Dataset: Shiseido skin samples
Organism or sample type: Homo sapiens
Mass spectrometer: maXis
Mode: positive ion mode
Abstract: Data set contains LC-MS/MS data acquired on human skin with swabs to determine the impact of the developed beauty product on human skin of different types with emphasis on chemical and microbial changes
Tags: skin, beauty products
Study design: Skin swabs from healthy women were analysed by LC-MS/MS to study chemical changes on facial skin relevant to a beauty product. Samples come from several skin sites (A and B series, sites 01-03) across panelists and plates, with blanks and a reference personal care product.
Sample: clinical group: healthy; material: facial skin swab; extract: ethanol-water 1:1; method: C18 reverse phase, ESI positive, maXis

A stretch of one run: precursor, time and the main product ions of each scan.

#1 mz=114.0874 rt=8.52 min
99.0095:100 76.0277:90

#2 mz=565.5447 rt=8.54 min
282.2846:100 310.3221:77 283.2847:33 190.9116:31 311.3206:29 563.4473:21 327.3310:20 258.8878:16 511.1709:16 532.4758:14 310.3787:14 312.3300:14 506.6898:14 350.3537:13 309.3229:13 349.1630:13 185.2337:12 432.7498:12 548.6605:12 547.5767:9 510.7054:6 454.8159:5 175.8254:4 353.2955:4 386.2388:4 401.3469:4 562.4164:3

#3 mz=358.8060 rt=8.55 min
190.8999:100 208.9112:40 355.8404:29 276.8661:28 342.8167:24 351.8428:24 357.1804:22 313.1962:13 154.1852:6 311.7151:6

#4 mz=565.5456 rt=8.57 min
310.3088:100 282.2762:89 299.3036:32 309.3226:24 327.3348:17 311.3169:14 174.0229:13 123.0432:13 215.1142:10 544.3667:10 226.0783:10 282.3391:10 300.3107:10 281.2938:8 283.2826:8 267.1547:8 184.8831:7 324.8649:7 217.1397:7 563.4830:7 547.5474:6 518.6506:6 453.9536:5 562.3682:5 284.0564:4 285.9785:4 561.2745:3 316.9232:2

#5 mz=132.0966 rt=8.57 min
111.0182:100 87.0966:52 86.0902:43 115.9664:33

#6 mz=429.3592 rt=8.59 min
200.8597:100 175.1455:99 184.8873:71 241.1982:57 412.3717:39 269.3333:22 228.8486:18 378.3516:17

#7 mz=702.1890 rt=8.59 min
371.0950:100 299.0610:99 445.1141:90 372.1003:80 225.0617:55 355.0692:42 281.0435:39 223.0689:38 356.0689:34 479.2300:32 549.0493:30 447.1217:29 315.0883:28 341.0121:27 360.0194:26 226.0443:26 274.8353:24 285.0172:23 267.0012:22 357.0567:22 651.0993:22 286.0089:21 359.0263:20 207.0300:19 300.0594:18 448.9798:18 364.8303:18 446.1150:18 479.3748:18 133.0797:17 430.0868:17 685.1821:17 475.2928:15 431.0799:15 482.7666:15 503.0910:15

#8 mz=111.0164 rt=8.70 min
110.0696:100 111.0651:57 111.0929:52 110.0501:18

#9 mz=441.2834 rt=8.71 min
103.0705:100 189.0888:93 277.1418:90 196.0689:85 341.7763:73 162.9092:58 438.9872:51 423.7924:43 404.8573:22

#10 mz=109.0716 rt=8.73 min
109.0743:100 108.5129:48

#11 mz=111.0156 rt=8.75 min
99.0024:100 101.0096:76

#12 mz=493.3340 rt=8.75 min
163.1425:100 133.0862:94 420.2335:87 282.8147:76 327.2523:73 158.9774:69 365.1700:64 491.3923:64 229.0538:54 342.7681:53 419.2508:52 349.2209:50 429.9461:45 280.9894:35 77.9173:17 371.3437:17

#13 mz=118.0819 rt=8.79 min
118.0861:100 117.6023:16 118.3148:5

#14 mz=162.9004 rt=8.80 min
123.0540:100

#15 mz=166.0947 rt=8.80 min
166.0975:100 124.0813:16 148.9376:12

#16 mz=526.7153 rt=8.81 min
190.9016:100 388.1820:32 208.9096:31 187.0139:30 190.9262:30 358.0372:29 524.3606:25 397.2858:24 416.9519:22 96.9191:19 161.0715:19 478.8630:18 355.1301:15 234.0645:7 199.2549:7 387.1912:7

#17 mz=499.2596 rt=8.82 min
284.8127:100 170.0339:66 497.3785:58 140.0658:56 107.9666:54 242.8456:51 366.8425:50 208.9147:49 302.8339:44 216.9203:41 438.3448:25 476.7012:20 214.0661:13

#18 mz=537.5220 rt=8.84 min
282.2788:100 283.2820:27 281.2941:27 299.3033:24 499.2701:5 93.0433:3 298.8744:3 167.1517:3 366.1896:3 226.9521:3 300.2975:3 261.9350:3 159.0988:3 387.8479:3 389.3752:2 519.5350:2 534.4428:2 523.4337:2 303.0169:2 309.1044:2 388.9517:2

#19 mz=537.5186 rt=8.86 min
282.2795:100 299.3057:30 281.2935:23 283.2803:22 300.3090:7 535.4465:3 255.2545:2 474.2293:2 478.7485:2 221.1473:2 206.8742:2 493.0544:2 223.0919:2

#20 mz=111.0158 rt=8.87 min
92.9440:100

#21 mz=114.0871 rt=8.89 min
114.0897:100 113.0675:17 114.0277:11

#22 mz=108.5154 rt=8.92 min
99.5116:100 100.5111:46

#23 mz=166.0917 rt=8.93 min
166.0930:100 125.0813:40 149.9389:22 80.9454:9

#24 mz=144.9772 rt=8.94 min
121.9667:100 144.9802:65 103.9527:22

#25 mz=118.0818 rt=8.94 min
118.0850:100 118.1086:35 117.0693:15 118.4154:4

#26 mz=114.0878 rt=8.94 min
114.0900:100 103.0094:25 96.0809:18

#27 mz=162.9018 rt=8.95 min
154.8982:100 112.5156:61

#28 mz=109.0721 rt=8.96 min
109.0751:100 99.5116:23 92.0507:12 74.9534:4

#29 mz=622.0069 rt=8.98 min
540.0084:100 308.2213:45 351.9609:44 185.9718:43 278.2174:40 605.7637:38 454.7253:37 475.9953:35 269.9378:34 125.1149:34 99.0781:34 245.9314:33 396.9492:32 409.7662:30 391.9742:29 157.1127:29 291.6815:27 243.9366:27 190.8943:27 288.1045:27 145.1005:26 273.0186:26 355.9735:26 373.9565:21 376.2900:21 543.8207:21 133.1015:21 309.2364:21 267.0794:20 484.7229:20 452.7347:20 477.9851:19 268.0143:18 286.0016:17 311.9438:15 370.9518:14

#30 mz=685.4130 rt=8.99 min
140.0819:100 486.7356:80 190.8993:78 515.3728:75 360.0322:72 583.4363:72 360.8182:69 546.6572:67 167.9186:66 458.7453:66 289.2154:62 683.0425:61 666.4695:58 442.3143:57 403.3338:53 261.2057:51 168.9145:47 299.9083:44 423.0793:42 587.7004:40 440.2001:32 608.3939:32 299.0731:30 454.7553:30 683.8094:28 376.0258:24 675.5049:23 363.3608:22 497.2654:22 452.7490:21 182.8623:19 471.1132:18 182.2287:16
